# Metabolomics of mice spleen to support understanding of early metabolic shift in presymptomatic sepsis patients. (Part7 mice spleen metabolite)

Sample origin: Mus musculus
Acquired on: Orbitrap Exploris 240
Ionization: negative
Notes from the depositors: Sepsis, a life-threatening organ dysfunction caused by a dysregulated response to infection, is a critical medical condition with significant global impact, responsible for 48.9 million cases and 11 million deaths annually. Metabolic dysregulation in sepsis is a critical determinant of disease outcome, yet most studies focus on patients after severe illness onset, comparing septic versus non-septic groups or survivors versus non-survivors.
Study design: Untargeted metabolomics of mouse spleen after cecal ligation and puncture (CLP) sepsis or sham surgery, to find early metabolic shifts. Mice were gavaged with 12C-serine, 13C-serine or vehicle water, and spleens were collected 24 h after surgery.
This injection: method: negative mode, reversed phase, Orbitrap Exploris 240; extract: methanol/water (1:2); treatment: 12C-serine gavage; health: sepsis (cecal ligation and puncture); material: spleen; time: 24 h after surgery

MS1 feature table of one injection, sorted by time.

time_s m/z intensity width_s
319 314.057 2.2e5 3
319 329.134 1.4e5 3
319 358.067 1.4e5 3
319 331.109 1.3e5 3
319 460.995 1.2e5 4
319 307.033 1.1e5 3
319 356.068 1.1e5 3
319 317.065 1.1e5 3
319 216.137 1.0e5 3
319 365.135 9.7e4 3
319 348.038 9.3e4 3
319 364.019 8.5e4 3
319 315.167 8.3e4 3
319 368.032 8.3e4 3
319 349.119 7.8e4 3
319 171.150 7.6e4 3
319 359.230 7.2e4 3
319 357.226 5.8e4 5
320 213.088 2.9e5 3
320 597.211 1.2e5 3
321 357.214 4.5e5 3
321 613.136 2.3e5 3
321 277.083 2.1e5 3
321 346.162 1.5e5 3
321 381.155 1.5e5 3
321 649.113 1.5e5 3
321 397.061 1.3e5 3
321 412.064 1.2e5 3
321 387.189 1.1e5 3
321 459.171 1.0e5 3
321 332.146 9.9e4 3
321 308.102 9.3e4 3
321 386.118 8.8e4 3
321 395.205 7.8e4 3
321 459.997 7.4e4 3
321 374.158 6.3e4 6
321 487.166 6.2e4 3
321 408.174 5.8e4 3
321 538.983 5.8e4 3
321 444.001 3.9e5 3
321 488.999 3.4e5 3
321 389.168 3.1e5 3
321 102.949 3.0e5 3
321 689.161 2.9e5 2
321 469.949 2.3e5 3
321 478.971 2.0e5 3
321 468.942 1.9e5 3
321 638.218 1.8e5 2
321 433.973 1.7e5 3
321 471.946 1.5e5 3
321 290.118 1.5e5 3
321 589.932 1.5e5 3
321 485.005 1.5e5 3
321 774.448 1.3e5 3
321 460.045 1.2e5 3
321 470.937 1.1e5 3
321 131.035 8.9e4 3
321 316.152 8.4e4 3
321 302.135 6.8e4 4
321 435.970 6.7e4 3
321 388.084 6.6e4 3
321 494.966 6.2e4 3
321 528.953 5.9e4 3
321 484.937 5.7e4 3
321 504.995 5.7e4 3
321 511.989 5.2e4 3
322 406.123 4.0e5 3
322 437.053 2.9e5 3
322 403.097 2.8e5 3
322 532.264 2.4e5 3
322 820.327 2.1e5 3
322 780.401 2.0e5 3
322 427.024 1.9e5 3
322 392.055 1.8e5 3
322 416.995 1.4e5 3
322 578.270 1.1e5 3
322 568.241 8.3e4 2
322 418.003 7.7e4 3
322 391.047 7.2e4 3
322 371.267 7.1e4 3
322 382.026 6.4e4 3
322 277.119 6.4e4 3
322 418.991 5.7e4 3
322 394.056 5.6e4 3
323 538.238 3.1e5 3
323 387.225 8.4e4 3
323 523.166 7.7e4 3
323 429.021 5.6e4 3
323 312.095 3.2e5 3
323 102.949 3.1e5 7
323 301.131 2.6e5 3
323 302.066 2.1e5 3
323 411.012 1.3e5 3
323 400.983 1.1e5 3
323 390.954 1.0e5 3
323 563.747 8.4e4 3
323 520.238 7.3e4 3
323 392.952 5.4e4 3
324 221.947 2.9e5 27
324 364.199 1.8e5 3
